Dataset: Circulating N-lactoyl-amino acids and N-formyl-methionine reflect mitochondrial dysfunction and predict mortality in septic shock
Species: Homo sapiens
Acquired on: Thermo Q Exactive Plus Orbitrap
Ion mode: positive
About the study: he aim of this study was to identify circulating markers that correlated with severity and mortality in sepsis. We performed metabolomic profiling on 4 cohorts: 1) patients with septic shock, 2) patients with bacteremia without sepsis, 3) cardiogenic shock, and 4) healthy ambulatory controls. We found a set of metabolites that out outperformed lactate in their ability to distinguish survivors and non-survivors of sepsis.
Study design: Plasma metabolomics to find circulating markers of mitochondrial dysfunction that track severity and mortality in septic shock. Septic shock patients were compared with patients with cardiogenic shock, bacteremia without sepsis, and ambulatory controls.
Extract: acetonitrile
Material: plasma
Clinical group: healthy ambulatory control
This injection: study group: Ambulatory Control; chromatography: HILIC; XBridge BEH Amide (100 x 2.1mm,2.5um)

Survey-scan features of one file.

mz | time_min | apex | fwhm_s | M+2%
262.128 | 5.28 | 7.1e4 | 5 | -
136.062 | 5.28 | 7.0e4 | 27 | -
182.092 | 5.28 | 6.2e4 | 14 | -
227.139 | 5.28 | 5.7e4 | 7 | -
176.092 | 5.28 | 5.5e4 | 7 | -
485.084 | 5.28 | 4.1e4 | 6 | -
527.074 | 5.28 | 4.1e4 | 5 | -
187.071 | 5.28 | 3.8e4 | 6 | -
139.098 | 5.28 | 3.7e4 | 7 | -
122.096 | 5.28 | 3.6e4 | 9 | -
120.066 | 5.30 | 4.4e5 | 11 | -
170.039 | 5.30 | 3.3e5 | 5 | -
210.062 | 5.30 | 1.9e5 | 5 | -
337.064 | 5.30 | 1.8e5 | 5 | -
592.317 | 5.30 | 1.6e5 | 5 | -
245.161 | 5.30 | 1.5e5 | 6 | -
228.098 | 5.30 | 1.4e5 | 6 | -
227.103 | 5.30 | 1.0e5 | 7 | -
170.033 | 5.30 | 8.3e4 | 5 | -
141.041 | 5.30 | 5.4e4 | 13 | -
213.123 | 5.30 | 4.5e4 | 5 | -
227.128 | 5.30 | 4.4e4 | 8 | -
154.061 | 5.30 | 4.2e4 | 6 | -
295.129 | 5.32 | 8.4e5 | 6 | -
267.109 | 5.32 | 1.1e5 | 5 | -
346.222 | 5.32 | 5.3e4 | 6 | -
233.063 | 5.34 | 9.0e5 | 7 | -
548.291 | 5.34 | 8.4e5 | 5 | -
114.091 | 5.34 | 7.8e5 | 20 | -
88.076 | 5.34 | 5.8e5 | 24 | -
381.028 | 5.34 | 4.1e5 | 7 | -
162.076 | 5.34 | 4.1e5 | 18 | -
93.065 | 5.34 | 3.8e5 | 5 | -
159.076 | 5.34 | 3.2e5 | 6 | -
403.010 | 5.34 | 2.4e5 | 4 | -
75.055 | 5.34 | 2.0e5 | 18 | -
549.056 | 5.34 | 1.2e5 | 4 | -
173.056 | 5.34 | 9.4e4 | 5 | -
254.026 | 5.34 | 8.7e4 | 7 | -
140.034 | 5.34 | 8.6e4 | 14 | -
255.107 | 5.34 | 8.6e4 | 5 | -
234.981 | 5.34 | 6.3e4 | 7 | -
272.134 | 5.34 | 6.3e4 | 5 | -
507.066 | 5.34 | 5.4e4 | 7 | -
229.068 | 5.34 | 4.8e4 | 5 | -
187.144 | 5.34 | 4.7e4 | 10 | -
175.144 | 5.34 | 4.5e4 | 6 | -
211.992 | 5.34 | 4.4e4 | 7 | -
205.086 | 5.34 | 4.0e4 | 11 | -
226.155 | 5.34 | 4.0e4 | 6 | -
135.055 | 5.34 | 3.4e4 | 7 | -
168.066 | 5.36 | 7.9e5 | 4 | -
245.107 | 5.36 | 5.1e5 | 5 | -
228.974 | 5.36 | 3.6e5 | 4 | -
131.082 | 5.36 | 2.6e5 | 6 | -
104.992 | 5.36 | 8.9e4 | 11 | -
76.076 | 5.36 | 6.9e4 | 9 | -
160.097 | 5.38 | 5.2e5 | 6 | -
225.047 | 5.38 | 5.1e5 | 5 | -
244.947 | 5.38 | 3.3e5 | 6 | -
219.027 | 5.38 | 2.0e5 | 5 | -
375.098 | 5.38 | 1.5e5 | 7 | -
216.123 | 5.38 | 5.0e4 | 5 | -
146.118 | 5.40 | 3.4e5 | 5 | -
283.062 | 5.40 | 2.4e5 | 5 | -
78.956 | 5.40 | 1.9e5 | 7 | -
176.128 | 5.40 | 1.5e5 | 4 | -
519.124 | 5.42 | 8.5e5 | 5 | -
376.788 | 5.42 | 4.0e5 | 6 | -
158.021 | 5.42 | 2.8e5 | 5 | -
226.972 | 5.42 | 2.1e5 | 7 | -
200.068 | 5.42 | 1.8e5 | 6 | -
278.830 | 5.42 | 1.8e5 | 19 | -
338.832 | 5.42 | 1.0e5 | 5 | -
184.073 | 5.44 | 6.3e5 | 6 | -
412.764 | 5.44 | 3.6e5 | 7 | -
356.855 | 5.44 | 2.7e5 | 12 | -
474.765 | 5.44 | 2.4e5 | 7 | -
198.053 | 5.44 | 2.0e5 | 5 | -
182.058 | 5.44 | 2.0e5 | 5 | -
169.961 | 5.44 | 1.7e5 | 12 | -
179.982 | 5.44 | 1.7e5 | 5 | -
191.982 | 5.44 | 1.5e5 | 12 | -
314.845 | 5.44 | 1.2e5 | 6 | -
552.809 | 5.44 | 1.1e5 | 5 | -
242.079 | 5.44 | 1.0e5 | 5 | -
476.762 | 5.44 | 9.8e4 | 6 | -
276.908 | 5.44 | 9.1e4 | 6 | -
472.785 | 5.46 | 8.0e5 | 13 | -
374.809 | 5.46 | 7.6e5 | 15 | -
475.097 | 5.46 | 6.6e5 | 6 | -
709.007 | 5.46 | 6.3e5 | 6 | -
268.982 | 5.46 | 4.5e5 | 7 | -
570.762 | 5.46 | 4.0e5 | 14 | -
165.966 | 5.46 | 3.9e5 | 9 | -
274.910 | 5.46 | 3.8e5 | 8 | -
428.795 | 5.46 | 3.6e5 | 15 | -
136.949 | 5.46 | 3.3e5 | 9 | -
532.806 | 5.46 | 3.1e5 | 6 | -
376.806 | 5.46 | 2.7e5 | 7 | -
